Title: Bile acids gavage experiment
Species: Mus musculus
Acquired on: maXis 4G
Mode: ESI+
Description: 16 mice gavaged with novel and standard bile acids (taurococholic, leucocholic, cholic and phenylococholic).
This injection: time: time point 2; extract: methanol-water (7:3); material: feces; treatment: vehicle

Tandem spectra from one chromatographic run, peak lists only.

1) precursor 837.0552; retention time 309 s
431.2748; 100 / 432.2791; 19 / 632.4122; 17 / 632.9136; 15 / 633.4151; 7 / 426.3189; 3 / 391.2817; 3 / 633.9153; 2 / 373.2733; 2 / 449.2869; 2

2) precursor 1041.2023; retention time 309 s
632.4102; 100 / 632.9131; 86 / 836.5583; 57 / 837.0577; 53 / 837.5624; 36 / 633.4107; 36 / 391.2802; 15 / 373.2714; 14 / 633.9159; 13 / 838.0654; 8 / 392.2888; 8 / 861.5397; 7 / 431.2720; 6 / 634.4056; 5

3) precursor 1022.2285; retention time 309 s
391.2827; 100 / 817.5807; 68 / 373.2721; 48 / 818.5844; 34 / 392.2852; 28 / 374.2751; 12 / 819.5893; 11 / 355.2627; 9 / 393.2881; 4 / 820.5924; 3

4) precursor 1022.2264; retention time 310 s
391.2821; 100 / 373.2731; 57 / 817.5822; 44 / 392.2873; 28 / 818.5862; 24 / 374.2755; 13 / 355.2626; 11 / 819.5880; 8 / 393.2894; 4 / 613.2827; 3 / 820.5928; 2 / 618.2299; 2 / 356.2683; 2

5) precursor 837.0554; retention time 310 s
431.2751; 100 / 432.2786; 19 / 632.4128; 14 / 632.9135; 11 / 426.3200; 6 / 633.4149; 5 / 373.2733; 5 / 391.2824; 4 / 449.2861; 2

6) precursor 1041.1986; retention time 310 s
632.4120; 100 / 632.9176; 92 / 837.0608; 82 / 836.5598; 72 / 837.5621; 57 / 391.2840; 52 / 633.4216; 37 / 373.2689; 33 / 838.0605; 17 / 633.9277; 15 / 392.2852; 13 / 431.2764; 12 / 355.2602; 12 / 634.4172; 11

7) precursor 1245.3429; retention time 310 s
839.5660; 100 / 431.2743; 42 / 840.5726; 36 / 426.3174; 19 / 837.0577; 18 / 837.5625; 17 / 836.5634; 16 / 391.2822; 14 / 817.5870; 9 / 632.4206; 8 / 838.0637; 8 / 632.9217; 7 / 373.2696; 7 / 432.2776; 6

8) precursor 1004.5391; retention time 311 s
498.2865; 100 / 480.2749; 74 / 462.2663; 49 / 478.2576; 22 / 596.2528; 21 / 481.2781; 21 / 499.2843; 20 / 463.2677; 15 / 496.2716; 14 / 500.2968; 10 / 479.2658; 9 / 514.2900; 8 / 594.2559; 8 / 516.2907; 6

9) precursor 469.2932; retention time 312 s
431.2745; 100 / 447.2394; 66 / 355.2614; 56 / 465.2527; 24 / 448.2451; 23 / 373.2723; 21 / 466.3163; 19 / 429.2308; 18 / 356.2641; 13 / 446.2790; 13 / 337.2514; 9 / 159.1193; 7 / 466.2525; 6 / 411.2170; 5

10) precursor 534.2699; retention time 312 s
465.2508; 100 / 447.2386; 68 / 483.2592; 44 / 448.2412; 30 / 466.2552; 20 / 429.2294; 19 / 532.3361; 14 / 531.3183; 11 / 430.2330; 10 / 531.3650; 9 / 449.2354; 8 / 393.2064; 7 / 511.2615; 7 / 484.2647; 7

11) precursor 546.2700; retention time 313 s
466.3132; 100 / 305.2118; 78 / 467.3161; 37 / 123.0471; 33 / 85.0338; 24 / 306.2144; 17 / 277.2143; 13 / 407.2452; 12 / 144.1042; 8 / 133.1031; 7 / 109.1048; 6 / 233.1537; 6 / 161.1335; 6 / 371.2172; 6

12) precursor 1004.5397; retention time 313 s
498.2827; 100 / 462.2666; 65 / 480.2774; 58 / 463.2794; 22 / 499.3048; 18 / 481.2831; 16 / 496.2734; 14 / 478.2574; 12 / 500.2892; 12 / 514.2819; 11 / 337.2499; 10 / 597.2507; 10 / 596.2557; 8 / 431.2781; 8

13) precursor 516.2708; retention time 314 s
162.1143; 100 / 457.1971; 13 / 163.1152; 10 / 313.1548; 10 / 145.1072; 10 / 189.0780; 9 / 464.2869; 9 / 447.2457; 8 / 513.3254; 8 / 314.2173; 8 / 187.1532; 7 / 242.1534; 7 / 81.0747; 7 / 259.1856; 7

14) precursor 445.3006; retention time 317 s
445.3016; 100 / 427.2426; 33 / 153.1028; 17 / 177.0547; 12 / 133.1066; 12 / 175.1120; 11 / 428.2516; 11 / 317.1284; 10 / 138.0924; 9 / 253.1956; 8 / 299.2434; 8 / 216.0995; 7 / 95.0882; 7 / 170.1095; 7

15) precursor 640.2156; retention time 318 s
542.2532; 100 / 543.2545; 28 / 544.2523; 17 / 539.2341; 11 / 522.2148; 11 / 301.1442; 10 / 337.1634; 10 / 431.2378; 10 / 213.9722; 10 / 540.2319; 10 / 623.3306; 10 / 159.1215; 9 / 175.1252; 8 / 538.2402; 8

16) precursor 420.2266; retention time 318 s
295.1442; 100 / 130.0685; 34 / 166.0875; 30 / 180.0994; 19 / 296.1448; 15 / 235.1235; 12 / 149.0926; 9 / 95.0879; 8 / 131.0850; 7 / 164.0701; 7 / 115.0563; 7 / 165.0742; 7 / 175.1109; 6 / 167.0922; 6

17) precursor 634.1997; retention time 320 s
536.2324; 100 / 345.1408; 27 / 537.2376; 22 / 520.2708; 20 / 534.2122; 16 / 190.9626; 11 / 213.9674; 11 / 538.2524; 10 / 502.2649; 10 / 521.2743; 9 / 484.2414; 8 / 187.0351; 8 / 231.9794; 8 / 530.2059; 7

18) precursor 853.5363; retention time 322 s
445.2536; 100 / 444.2231; 72 / 446.2475; 23 / 807.9940; 20 / 447.2669; 15 / 536.2266; 15 / 429.2613; 14 / 431.2805; 14 / 462.2750; 12 / 249.1505; 10 / 325.1573; 10 / 445.1833; 10 / 442.2832; 10 / 355.2569; 10

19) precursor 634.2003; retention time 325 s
536.2355; 100 / 537.2358; 39 / 502.2647; 24 / 520.2704; 22 / 484.2491; 19 / 554.2408; 18 / 148.0056; 15 / 534.2298; 12 / 521.2773; 12 / 538.2291; 11 / 180.1039; 8 / 429.2579; 8 / 617.2189; 7 / 558.2481; 7

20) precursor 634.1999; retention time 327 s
536.2344; 100 / 537.2432; 13 / 538.2376; 13 / 502.2539; 12 / 518.2438; 10 / 484.2435; 10 / 520.2681; 10 / 554.2503; 9 / 395.2511; 8 / 148.0034; 8 / 396.2610; 7 / 540.2274; 7 / 177.0559; 6 / 500.2163; 6

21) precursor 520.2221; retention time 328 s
228.0497; 100 / 393.1243; 24 / 168.1050; 23 / 293.1814; 12 / 166.0915; 12 / 394.1305; 11 / 150.0929; 9 / 467.2601; 8 / 395.1388; 7 / 517.3495; 6 / 230.0610; 6 / 109.1066; 6 / 468.2696; 6 / 169.1132; 5

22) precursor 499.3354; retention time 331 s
499.3363; 100 / 209.1181; 15 / 131.0886; 9 / 313.2141; 7 / 121.1028; 7 / 462.2655; 7 / 213.1614; 6 / 497.2866; 6 / 497.3253; 6 / 227.1468; 5 / 337.2497; 5 / 241.1890; 5 / 333.2442; 5 / 199.1476; 5

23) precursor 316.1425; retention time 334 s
180.1033; 100 / 240.0524; 30 / 181.1068; 19 / 258.0657; 14 / 204.0333; 12 / 124.0783; 9 / 138.0925; 7 / 222.0460; 7 / 214.0762; 6 / 241.0542; 6 / 242.0724; 6 / 196.0654; 6 / 259.0638; 6 / 134.0953; 5

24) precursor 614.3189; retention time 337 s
313.1513; 100 / 325.1510; 74 / 180.1031; 50 / 303.1694; 38 / 315.1673; 37 / 202.0851; 20 / 327.1653; 18 / 314.1549; 11 / 305.1828; 10 / 304.1718; 9 / 508.2094; 7 / 326.1555; 6 / 462.2649; 6 / 181.1057; 5

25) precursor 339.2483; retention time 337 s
180.1032; 100 / 242.0698; 42 / 240.0539; 34 / 258.0643; 18 / 224.0588; 17 / 181.1074; 13 / 206.0493; 12 / 214.0755; 11 / 138.0936; 9 / 222.0444; 8 / 196.0665; 8 / 120.0855; 8 / 121.0919; 8 / 204.0358; 7

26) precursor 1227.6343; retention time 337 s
1227.6433; 100 / 633.2896; 73 / 936.3663; 22 / 617.3311; 21 / 595.3416; 21 / 303.1649; 20 / 634.2940; 18 / 1225.6215; 14 / 631.2748; 12 / 938.3724; 12 / 180.1002; 11 / 937.3624; 10 / 635.2986; 8 / 939.3801; 7

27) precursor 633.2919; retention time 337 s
180.1035; 100 / 365.1353; 92 / 536.2313; 64 / 367.1526; 63 / 347.1278; 59 / 633.2946; 41 / 508.2089; 37 / 349.1390; 29 / 454.1946; 29 / 329.1194; 25 / 509.2000; 19 / 510.2221; 17 / 377.1378; 14 / 181.1042; 12

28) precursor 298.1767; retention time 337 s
180.1028; 100 / 166.0882; 84 / 126.0936; 13 / 108.0853; 13 / 168.1057; 9 / 181.1046; 9 / 150.0933; 8 / 138.0965; 8 / 167.0939; 7 / 285.1561; 7 / 179.0940; 5 / 96.0506; 5 / 105.0757; 4 / 120.0843; 4

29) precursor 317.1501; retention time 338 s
180.1031; 100 / 240.0549; 22 / 242.0686; 19 / 258.0626; 14 / 181.1053; 11 / 124.0793; 7 / 224.0577; 7 / 204.0342; 6 / 206.0483; 5 / 222.0441; 4 / 138.0931; 3 / 243.0748; 3 / 214.0721; 3 / 241.0585; 2

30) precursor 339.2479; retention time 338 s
180.1031; 100 / 242.0689; 39 / 240.0530; 26 / 224.0590; 17 / 258.0649; 15 / 181.1061; 14 / 206.0483; 13 / 222.0431; 10 / 204.0342; 9 / 121.0919; 9 / 214.0734; 8 / 120.0842; 7 / 138.0945; 6 / 196.0664; 6

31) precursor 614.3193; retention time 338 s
313.1507; 100 / 325.1514; 71 / 180.1030; 48 / 303.1690; 40 / 314.1552; 17 / 202.0837; 15 / 315.1655; 11 / 326.1546; 10 / 490.2283; 10 / 305.1823; 8 / 304.1719; 8 / 468.2470; 7 / 327.1652; 6 / 181.1064; 5

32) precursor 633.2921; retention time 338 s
180.1036; 100 / 347.1261; 83 / 365.1378; 81 / 367.1536; 53 / 631.2718; 35 / 536.2288; 33 / 303.1716; 32 / 329.1128; 26 / 349.1397; 25 / 510.2242; 24 / 508.2144; 24 / 633.2924; 20 / 368.1516; 17 / 377.1375; 15

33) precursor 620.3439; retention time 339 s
202.0839; 100 / 315.1658; 90 / 313.1508; 67 / 325.1496; 29 / 327.1662; 29 / 314.1545; 23 / 316.1687; 19 / 148.0755; 18 / 230.0413; 17 / 203.0872; 16 / 180.1024; 11 / 326.1537; 10 / 617.3280; 9 / 328.1671; 8

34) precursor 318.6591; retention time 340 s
180.1031; 100 / 240.0535; 21 / 242.0691; 21 / 258.0644; 14 / 181.1063; 12 / 224.0587; 9 / 124.0780; 7 / 138.0932; 5 / 222.0441; 5 / 206.0488; 5 / 243.0758; 3 / 214.0809; 3 / 204.0323; 3 / 120.0842; 3

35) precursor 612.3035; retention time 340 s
313.1510; 100 / 325.1494; 65 / 180.1027; 61 / 303.1687; 54 / 208.0607; 17 / 304.1708; 13 / 202.0863; 13 / 490.2323; 10 / 462.2641; 7 / 508.2107; 7 / 314.1537; 7 / 181.1050; 7 / 305.1834; 7 / 480.2818; 5

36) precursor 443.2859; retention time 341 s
443.2863; 100 / 180.1019; 11 / 133.1051; 9 / 107.0911; 9 / 441.2892; 8 / 213.1644; 7 / 106.0780; 6 / 173.1347; 5 / 113.0848; 5 / 191.1087; 5 / 215.0506; 5 / 413.2470; 5 / 149.1040; 5 / 147.1132; 4

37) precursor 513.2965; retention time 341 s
180.1035; 100 / 303.1710; 31 / 365.1394; 24 / 367.1593; 17 / 347.1261; 15 / 510.2570; 15 / 413.2647; 14 / 349.1459; 13 / 511.3125; 11 / 511.2686; 11 / 181.1113; 11 / 124.0770; 9 / 465.2590; 9 / 304.1700; 8

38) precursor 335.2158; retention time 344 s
180.1044; 100 / 242.0743; 17 / 196.0678; 12 / 214.0723; 12 / 258.0632; 11 / 206.0547; 10 / 138.0996; 10 / 187.1279; 9 / 245.1004; 8 / 171.0106; 8 / 226.1224; 8 / 240.0517; 8 / 259.0703; 8 / 181.1102; 8

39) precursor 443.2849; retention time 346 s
443.2844; 100 / 235.1076; 15 / 153.1015; 14 / 181.0984; 5 / 425.2688; 4 / 236.1147; 4 / 107.0922; 3 / 154.1054; 3 / 149.0958; 3 / 128.0715; 3 / 130.0713; 3 / 157.1039; 2 / 201.1662; 2 / 353.1832; 2

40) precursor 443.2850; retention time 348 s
443.2884; 100 / 353.1985; 15 / 235.1068; 10 / 337.2043; 9 / 95.0910; 7 / 233.1596; 6 / 147.1187; 6 / 153.1004; 6 / 199.1467; 5 / 441.2706; 5 / 232.0958; 5 / 253.1866; 5 / 221.1336; 5 / 148.1225; 5

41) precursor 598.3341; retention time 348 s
180.1035; 100 / 162.0566; 53 / 208.0606; 47 / 462.2652; 32 / 190.0510; 24 / 337.2506; 20 / 303.1710; 17 / 181.1046; 14 / 227.1426; 13 / 463.2675; 11 / 163.0632; 10 / 319.2433; 7 / 191.0531; 7 / 126.0258; 6

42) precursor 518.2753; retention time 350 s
449.2549; 100 / 431.2450; 92 / 413.2332; 60 / 467.2669; 55 / 450.2592; 33 / 414.2363; 21 / 495.2598; 21 / 432.2503; 20 / 468.2678; 20 / 395.2242; 15 / 515.3345; 9 / 451.2649; 6 / 447.2436; 5 / 396.2329; 5

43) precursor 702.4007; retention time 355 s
333.1783; 100 / 334.1828; 19 / 287.1739; 13 / 474.2507; 10 / 587.3448; 9 / 230.1540; 5 / 446.2692; 4 / 116.0703; 4 / 430.2285; 4 / 644.0164; 3 / 392.2588; 3 / 331.1558; 3 / 289.1504; 3 / 177.0515; 3

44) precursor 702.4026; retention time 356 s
333.1804; 100 / 474.2540; 17 / 334.1801; 14 / 229.1551; 13 / 475.2608; 7 / 644.0143; 7 / 199.1807; 6 / 288.1740; 6 / 699.2903; 6 / 116.0725; 5 / 587.3691; 5 / 158.1301; 5 / 287.1781; 5 / 700.3328; 5

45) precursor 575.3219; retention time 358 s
271.1799; 100 / 299.1725; 41 / 272.1848; 20 / 319.1819; 19 / 158.0975; 15 / 300.1740; 13 / 206.1019; 11 / 347.1751; 11 / 124.1158; 11 / 229.1557; 10 / 172.1151; 9 / 273.1866; 5 / 116.0755; 4 / 412.2487; 4

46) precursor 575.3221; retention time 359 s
271.1804; 100 / 299.1741; 51 / 319.1783; 21 / 272.1847; 20 / 229.1576; 19 / 172.1133; 12 / 347.1763; 10 / 206.0999; 9 / 412.2585; 9 / 300.1871; 8 / 124.1145; 6 / 413.2545; 6 / 158.0957; 5 / 151.0767; 5

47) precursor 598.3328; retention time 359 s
208.0612; 100 / 162.0566; 84 / 190.0518; 71 / 355.2621; 47 / 180.1030; 45 / 462.2640; 28 / 337.2525; 18 / 356.2617; 17 / 163.0612; 12 / 209.0650; 11 / 319.2401; 10 / 245.1544; 9 / 181.1079; 8 / 463.2756; 8

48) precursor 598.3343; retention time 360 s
208.0607; 100 / 162.0567; 85 / 190.0508; 58 / 355.2601; 51 / 180.1031; 24 / 462.2642; 14 / 146.0634; 13 / 337.2487; 12 / 356.2628; 11 / 209.0632; 10 / 163.0594; 10 / 319.2379; 7 / 463.2711; 6 / 227.1455; 6

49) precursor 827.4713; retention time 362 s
437.1903; 100 / 438.1962; 25 / 162.0601; 10 / 355.2619; 10 / 439.2434; 10 / 244.1340; 10 / 824.4028; 10 / 209.0892; 9 / 699.4687; 9 / 408.6953; 8 / 411.2720; 8 / 433.1593; 7 / 638.3214; 7 / 453.2982; 7

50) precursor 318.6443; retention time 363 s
282.0291; 100 / 256.0481; 44 / 300.0378; 28 / 264.0172; 21 / 246.0072; 17 / 202.0183; 15 / 283.0308; 11 / 254.0299; 10 / 228.0539; 10 / 238.0405; 10 / 147.1195; 10 / 119.0893; 8 / 145.1038; 7 / 159.1202; 7

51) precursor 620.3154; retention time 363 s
230.0424; 100 / 620.3171; 44 / 413.2638; 27 / 231.0459; 11 / 414.2707; 6 / 520.2726; 5 / 208.0596; 4 / 540.0040; 4 / 431.2726; 4 / 502.2639; 4 / 162.0582; 3 / 484.2530; 3 / 148.0069; 3 / 355.2547; 2

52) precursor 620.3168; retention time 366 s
230.0417; 100 / 484.2449; 37 / 520.2684; 35 / 539.9991; 33 / 558.0142; 32 / 502.2584; 24 / 477.9966; 18 / 413.2693; 17 / 395.2505; 17 / 148.0062; 16 / 231.0500; 16 / 162.1167; 15 / 315.1637; 15 / 503.2676; 14

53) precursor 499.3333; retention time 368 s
497.3222; 100 / 145.1036; 72 / 399.2609; 56 / 335.1782; 55 / 184.0743; 51 / 353.2106; 51 / 247.0815; 51 / 177.1191; 45 / 306.2773; 43 / 357.1849; 43 / 151.0791; 42 / 497.2733; 40 / 251.0984; 40 / 409.2712; 39

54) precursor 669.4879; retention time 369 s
669.4859; 100 / 357.2757; 21 / 162.0570; 10 / 396.9755; 7 / 355.2650; 7 / 667.3933; 6 / 580.2293; 6 / 358.2157; 6 / 667.4725; 6 / 400.8966; 6 / 221.1535; 6 / 415.2722; 6 / 449.2437; 6 / 490.8980; 6

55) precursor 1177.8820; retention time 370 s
785.5908; 100 / 357.2766; 99 / 786.5938; 73 / 375.2870; 51 / 358.2797; 26 / 787.5964; 19 / 767.5798; 14 / 376.2909; 13 / 393.2978; 8 / 768.5825; 8 / 359.2835; 3 / 339.2661; 3 / 788.5990; 3 / 394.3011; 2

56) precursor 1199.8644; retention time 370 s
807.5726; 100 / 415.2792; 91 / 808.5761; 63 / 416.2831; 24 / 809.5787; 17 / 433.2901; 13 / 608.4193; 5 / 608.9203; 5 / 434.2939; 4 / 417.2869; 3 / 810.5804; 2 / 609.4210; 2

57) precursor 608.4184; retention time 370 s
357.2772; 100 / 358.2809; 27 / 449.2528; 10 / 467.2661; 8 / 608.4178; 7 / 339.2663; 5 / 412.2719; 5 / 359.2845; 4 / 431.2442; 3 / 599.9114; 2 / 403.2667; 2 / 450.2622; 2

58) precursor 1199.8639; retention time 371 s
807.5726; 100 / 415.2794; 75 / 808.5758; 65 / 416.2827; 19 / 809.5778; 17 / 433.2900; 11 / 608.4191; 6 / 608.9200; 5 / 434.2935; 3 / 417.2865; 3 / 810.5807; 2 / 609.4224; 2 / 785.5915; 2

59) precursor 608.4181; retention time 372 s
357.2768; 100 / 358.2799; 25 / 449.2564; 9 / 467.2640; 6 / 339.2650; 5 / 608.4210; 4 / 359.2829; 4 / 412.2724; 3 / 450.2567; 3 / 431.2433; 3 / 243.2123; 2 / 421.2797; 2 / 403.2654; 2 / 215.1778; 2

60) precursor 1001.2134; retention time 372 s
608.4171; 100 / 608.9195; 80 / 609.4216; 36 / 805.0661; 16 / 804.5657; 14 / 609.9229; 10 / 805.5692; 7 / 357.2776; 5 / 806.0739; 4 / 610.4178; 4 / 823.5353; 3 / 785.5905; 3 / 375.2814; 2 / 824.5352; 2

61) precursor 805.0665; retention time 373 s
415.2788; 100 / 608.4173; 21 / 416.2823; 18 / 608.9193; 17 / 433.2893; 16 / 357.2761; 11 / 609.4202; 8 / 410.3235; 5 / 358.2797; 3 / 375.2872; 3 / 434.2929; 3 / 609.9210; 2

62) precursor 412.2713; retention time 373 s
357.2765; 100 / 358.2797; 29 / 215.1784; 8 / 195.1374; 7 / 221.1522; 6 / 175.1497; 6 / 135.1198; 6 / 247.1704; 5 / 229.1951; 5 / 359.2820; 5 / 339.2627; 5 / 201.1642; 5 / 261.1848; 5 / 161.1332; 5

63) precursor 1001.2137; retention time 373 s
608.4183; 100 / 608.9189; 72 / 609.4199; 38 / 805.0689; 21 / 805.5588; 14 / 357.2756; 13 / 609.9151; 12 / 804.5603; 11 / 375.2876; 7 / 823.5427; 6 / 824.5601; 6 / 605.3577; 5 / 604.3148; 5 / 415.2803; 5

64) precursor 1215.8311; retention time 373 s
823.5402; 100 / 824.5420; 72 / 825.5477; 11 / 431.2515; 10 / 432.2569; 6 / 826.5370; 5 / 821.5255; 5 / 357.2798; 5 / 824.4675; 4 / 435.1798; 4 / 822.5367; 4 / 415.2864; 3 / 358.2847; 3 / 434.2915; 3

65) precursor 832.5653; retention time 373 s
440.2750; 100 / 299.2569; 69 / 437.1888; 49 / 422.2619; 33 / 441.2756; 30 / 437.2599; 24 / 300.2571; 22 / 357.2757; 19 / 438.1964; 16 / 415.2826; 12 / 379.2220; 10 / 358.2814; 8 / 268.2592; 8 / 442.2195; 6

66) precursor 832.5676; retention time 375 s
440.2751; 100 / 299.2569; 83 / 422.2642; 26 / 441.2762; 22 / 300.2571; 15 / 437.1892; 13 / 357.2782; 12 / 437.2559; 8 / 423.2617; 7 / 442.2801; 7 / 216.0630; 7 / 358.2813; 6 / 379.2189; 6 / 413.2642; 6

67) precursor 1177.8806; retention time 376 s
357.2766; 100 / 785.5909; 59 / 375.2882; 55 / 358.2822; 32 / 786.5944; 31 / 376.2925; 12 / 393.2613; 10 / 787.5998; 9 / 783.5754; 9 / 419.1781; 6 / 768.5814; 6 / 393.3009; 5 / 767.5686; 5 / 315.2219; 4

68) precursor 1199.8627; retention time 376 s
415.2810; 100 / 807.5688; 69 / 413.2645; 51 / 808.5798; 44 / 416.2820; 29 / 414.2686; 18 / 433.2950; 12 / 805.5641; 11 / 806.5521; 8 / 809.5806; 8 / 419.1798; 5 / 805.4565; 5 / 434.3029; 5 / 184.0708; 3

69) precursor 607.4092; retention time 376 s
357.2771; 100 / 358.2768; 25 / 447.2453; 14 / 605.3499; 6 / 429.2278; 6 / 221.1498; 6 / 604.2908; 6 / 431.2417; 6 / 229.1888; 5 / 465.2590; 5 / 411.7786; 5 / 605.2915; 5 / 583.2532; 4 / 462.2726; 4

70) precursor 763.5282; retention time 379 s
393.2600; 100 / 391.2450; 33 / 394.2653; 23 / 392.2472; 7 / 395.2715; 4 / 184.0739; 3 / 393.2015; 3 / 620.2827; 3

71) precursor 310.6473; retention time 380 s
266.0338; 100 / 238.0380; 30 / 240.0555; 26 / 248.0224; 18 / 284.0474; 18 / 230.0141; 13 / 267.0362; 13 / 293.2074; 10 / 121.1081; 10 / 220.0255; 10 / 119.0904; 9 / 239.0424; 8 / 213.1602; 8 / 200.1497; 7

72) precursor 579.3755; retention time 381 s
146.0623; 100 / 192.0666; 65 / 355.2618; 48 / 174.0561; 45 / 188.0731; 19 / 205.0976; 9 / 339.2613; 7 / 147.0663; 7 / 245.1525; 6 / 145.1011; 6 / 273.1867; 6 / 227.1818; 5 / 536.2427; 4 / 543.3536; 4

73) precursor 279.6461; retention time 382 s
184.0739; 100 / 104.1116; 29 / 216.9783; 29 / 228.9784; 22 / 125.0022; 17 / 198.9693; 15 / 190.9620; 15 / 149.0131; 13 / 112.9945; 11 / 131.0040; 10 / 240.0980; 9 / 180.9597; 8 / 136.9328; 7 / 162.9472; 7

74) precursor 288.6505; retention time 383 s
184.0733; 100 / 256.0038; 53 / 240.1041; 28 / 104.1115; 26 / 214.9407; 24 / 252.9545; 23 / 181.0274; 21 / 125.0044; 18 / 274.0132; 17 / 170.9978; 12 / 237.9953; 11 / 86.1035; 10 / 151.0116; 10 / 164.9968; 10

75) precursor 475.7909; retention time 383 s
184.0737; 100 / 104.1115; 63 / 431.2461; 49 / 467.2623; 43 / 449.2533; 42 / 280.1484; 38 / 240.0975; 37 / 337.2047; 35 / 337.2685; 28 / 473.1945; 26 / 432.2490; 25 / 413.2336; 21 / 306.2729; 16 / 473.3182; 13

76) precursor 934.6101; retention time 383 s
542.3181; 100 / 543.3190; 36 / 104.1115; 19 / 483.2466; 15 / 544.3282; 5 / 520.3345; 4 / 484.2557; 3

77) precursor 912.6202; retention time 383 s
520.3369; 100 / 542.3180; 41 / 521.3438; 29 / 104.1106; 13 / 184.0744; 12 / 543.3213; 11 / 483.2458; 7 / 522.3443; 5 / 544.3274; 3 / 502.3229; 3

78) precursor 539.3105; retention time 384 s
483.2453; 100 / 104.1114; 48 / 484.2503; 6 / 337.2682; 5 / 184.0775; 5 / 502.3289; 5 / 146.9817; 4 / 86.1032; 4 / 105.1114; 3

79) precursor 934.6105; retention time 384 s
542.3187; 100 / 104.1115; 40 / 543.3242; 37 / 483.2417; 22 / 544.3263; 16 / 521.3414; 10 / 502.3454; 7 / 415.2770; 6 / 520.3306; 6 / 484.2522; 6 / 575.2570; 6 / 419.1842; 6 / 295.2472; 6 / 710.2435; 6

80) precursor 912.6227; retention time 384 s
520.3368; 100 / 521.3362; 27 / 542.3149; 21 / 184.0766; 17 / 104.1121; 14 / 543.3217; 7 / 522.3400; 6 / 483.2424; 5 / 415.2914; 5 / 329.1023; 4 / 357.2839; 4 / 539.2925; 4 / 293.1053; 3 / 786.9145; 3

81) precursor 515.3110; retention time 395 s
459.2466; 100 / 104.1114; 51 / 478.3277; 9 / 313.2713; 7 / 460.2472; 6 / 146.9849; 5 / 515.3172; 3 / 105.1146; 3 / 485.7797; 2 / 479.3289; 2 / 86.1024; 2 / 459.1759; 2

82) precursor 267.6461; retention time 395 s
184.0743; 100 / 216.9792; 60 / 104.1116; 48 / 190.9629; 34 / 228.9797; 27 / 131.0047; 22 / 112.9959; 22 / 125.0040; 16 / 86.1000; 15 / 162.9482; 13 / 246.9889; 12 / 180.9568; 11 / 149.0139; 10 / 192.9565; 9

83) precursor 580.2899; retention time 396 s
104.1112; 100 / 146.0645; 19 / 478.2573; 16 / 216.9818; 15 / 184.0721; 13 / 449.2025; 12 / 355.2523; 11 / 123.1160; 10 / 467.1978; 9 / 95.0898; 9 / 179.0513; 9 / 496.3387; 9 / 286.0321; 8 / 123.0470; 8

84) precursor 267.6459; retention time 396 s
184.0736; 100 / 104.1123; 60 / 216.9764; 39 / 190.9638; 36 / 228.9794; 25 / 112.9950; 20 / 172.9530; 19 / 180.9598; 15 / 125.0028; 15 / 198.9663; 15 / 167.0234; 14 / 149.0144; 12 / 162.9490; 12 / 86.1054; 11

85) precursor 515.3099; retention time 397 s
459.2464; 100 / 104.1112; 62 / 313.2701; 10 / 460.2542; 9 / 146.9854; 8 / 184.0777; 7 / 513.3441; 6 / 513.3207; 5 / 513.2869; 3 / 451.3120; 3 / 240.1030; 3 / 478.3147; 2 / 485.7633; 2 / 212.0283; 2

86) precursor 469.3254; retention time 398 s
469.3252; 100 / 426.1980; 18 / 117.0698; 11 / 98.9876; 10 / 150.1013; 9 / 296.1823; 8 / 145.1104; 8 / 240.1843; 8 / 187.0427; 8 / 259.1176; 8 / 451.3162; 7 / 108.0937; 7 / 302.1405; 7 / 199.1171; 7

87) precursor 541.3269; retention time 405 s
485.2632; 100 / 104.1112; 47 / 339.2874; 8 / 486.2635; 7 / 504.3462; 6 / 539.3125; 6 / 146.9827; 5 / 86.1029; 4 / 501.2389; 2 / 424.4784; 2

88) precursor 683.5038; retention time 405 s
683.5042; 100 / 104.1105; 5 / 311.1422; 3 / 522.3591; 3 / 135.0055; 3 / 325.0222; 3 / 201.1407; 3 / 184.0734; 3 / 681.4627; 3 / 180.0803; 2 / 337.2034; 2 / 325.1866; 2 / 228.9704; 2 / 485.2791; 2

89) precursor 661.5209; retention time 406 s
279.2278; 100 / 261.2186; 27 / 297.2424; 20 / 280.2368; 18 / 95.0920; 15 / 243.2133; 12 / 393.2517; 11 / 173.1325; 9 / 311.2578; 9 / 151.1500; 8 / 209.1520; 8 / 184.0796; 7 / 223.1665; 7 / 187.1433; 7

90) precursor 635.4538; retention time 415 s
355.2145; 100 / 337.2024; 57 / 356.2147; 24 / 338.2117; 9 / 335.1804; 4 / 337.1641; 4 / 378.2419; 3 / 159.0359; 3 / 280.9678; 3 / 339.1957; 3 / 556.2463; 3 / 137.0863; 3 / 155.0174; 3 / 309.1586; 2

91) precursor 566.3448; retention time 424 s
146.0622; 100 / 192.0660; 84 / 174.0586; 69 / 193.0717; 24 / 357.2856; 16 / 275.2027; 11 / 135.1203; 11 / 133.0510; 10 / 188.0713; 10 / 175.0594; 10 / 161.1332; 9 / 357.2533; 9 / 162.1342; 8 / 322.0135; 8
